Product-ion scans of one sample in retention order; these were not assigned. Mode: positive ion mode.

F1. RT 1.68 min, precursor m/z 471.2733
strong (>30%): 119.086 133.066 288.978 364.972 409.040
medium (5-30%): 366.906 366.998 367.033 411.004

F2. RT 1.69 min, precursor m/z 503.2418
strong (>30%): 119.086 398.883 484.971 503.243
medium (5-30%): 424.907 442.981
weak (<5%): 415.043

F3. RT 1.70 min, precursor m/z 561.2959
strong (>30%): 561.295
medium (5-30%): 433.151 437.002 455.111 456.927 499.022 499.079 501.124
weak (<5%): 59.064 501.213 507.075 516.993

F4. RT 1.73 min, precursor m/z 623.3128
strong (>30%): 538.209 623.311
medium (5-30%): 453.140 538.227

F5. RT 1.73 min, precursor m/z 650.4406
strong (>30%): 641.925 650.433
medium (5-30%): 219.123 283.179 309.256 309.277 633.411
weak (<5%): 87.043 133.087

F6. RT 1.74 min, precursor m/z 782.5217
strong (>30%): 782.515
medium (5-30%): 309.276 774.001 774.034
weak (<5%): 309.285 331.176

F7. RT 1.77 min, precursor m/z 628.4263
strong (>30%): 309.283 619.913 628.422
medium (5-30%): 133.088 611.402
weak (<5%): 463.260

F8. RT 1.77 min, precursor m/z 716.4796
strong (>30%): 716.474
medium (5-30%): 699.442 707.962
weak (<5%): 309.281

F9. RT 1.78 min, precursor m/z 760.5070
strong (>30%): 751.987 760.502
medium (5-30%): 133.086 309.275
weak (<5%): 177.109 331.187 375.197 743.460

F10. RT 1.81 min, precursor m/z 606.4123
strong (>30%): 309.279 589.393 597.901 606.409
medium (5-30%): 133.085 177.115 325.218 325.233 326.215 546.262
weak (<5%): 433.145 482.105

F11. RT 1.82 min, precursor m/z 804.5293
strong (>30%): 796.010 804.536
medium (5-30%): 309.275 459.369
weak (<5%): 133.088 459.274 742.343

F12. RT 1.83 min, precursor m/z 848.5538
strong (>30%): 848.553
medium (5-30%): 309.281 549.499 840.018 840.057
weak (<5%): 419.244 831.346

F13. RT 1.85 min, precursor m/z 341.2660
strong (>30%): 77.038 152.054 152.067 165.066 180.102 247.061 281.073

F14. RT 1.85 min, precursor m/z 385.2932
strong (>30%): 325.214 385.290
medium (5-30%): 325.231
weak (<5%): 59.067

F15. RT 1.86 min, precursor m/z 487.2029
strong (>30%): 487.198
weak (<5%): 219.058 353.116 382.934 426.954

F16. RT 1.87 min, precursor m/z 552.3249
strong (>30%): 258.968 492.144 508.223
medium (5-30%): 88.117 319.194 492.168

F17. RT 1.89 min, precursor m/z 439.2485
strong (>30%): 319.196 379.216 439.246
medium (5-30%): 107.084 133.065 135.076 214.952 263.136 316.975 318.964 319.216

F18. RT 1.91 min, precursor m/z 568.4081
strong (>30%): 510.355
medium (5-30%): 184.073 492.345 568.409

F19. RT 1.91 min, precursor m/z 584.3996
strong (>30%): 309.284 567.375 575.885 584.400
medium (5-30%): 133.084 309.266 511.365 548.285 548.312
weak (<5%): 87.047 104.108 433.200

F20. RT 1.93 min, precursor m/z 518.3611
strong (>30%): 309.283 501.338 509.846 518.365
medium (5-30%): 89.061 459.301 501.306
weak (<5%): 265.260

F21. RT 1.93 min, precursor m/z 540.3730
strong (>30%): 177.118 309.267 309.285 523.342 523.360 531.857 540.374
medium (5-30%): 89.063 133.086 247.247 265.254 436.173 501.326 531.878

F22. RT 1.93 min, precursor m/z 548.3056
strong (>30%): 531.271 548.305
medium (5-30%): 119.085 133.065 263.127 313.113 397.194 411.187 447.194 489.244 503.259

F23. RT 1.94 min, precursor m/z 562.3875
strong (>30%): 59.062 309.280 545.279 545.366 553.861 553.877 562.387
medium (5-30%): 88.112 119.088 133.085 532.334 553.904
weak (<5%): 395.177

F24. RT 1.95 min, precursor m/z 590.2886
strong (>30%): 88.114 532.333
medium (5-30%): 59.060 59.069 473.262

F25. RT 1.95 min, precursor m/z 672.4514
strong (>30%): 532.340 672.452
medium (5-30%): 309.276
weak (<5%): 133.091

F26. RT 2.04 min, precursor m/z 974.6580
strong (>30%): 957.637 974.665
medium (5-30%): 309.279

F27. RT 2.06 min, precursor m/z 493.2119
strong (>30%): 377.089 433.153
medium (5-30%): 223.050 271.201 279.114 321.024 335.177 493.210
weak (<5%): 215.144

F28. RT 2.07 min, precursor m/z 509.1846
strong (>30%): 509.186
medium (5-30%): 223.053 271.204 321.023 335.175 380.103 436.171 453.105 453.132 492.220
weak (<5%): 147.016 147.118 159.078 165.034 279.104 279.118 279.132 323.027 379.096 397.057 449.149

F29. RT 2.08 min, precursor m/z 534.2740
strong (>30%): 433.153 534.276
medium (5-30%): 244.995 321.030 377.093 489.215
weak (<5%): 478.204

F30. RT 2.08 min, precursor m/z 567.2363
strong (>30%): 567.237
medium (5-30%): 59.063
weak (<5%): 419.168

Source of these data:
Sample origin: Homo sapiens
Treatment: vehicle control (untreated)
Method: positive ion mode
Material: white adipose tissue
Data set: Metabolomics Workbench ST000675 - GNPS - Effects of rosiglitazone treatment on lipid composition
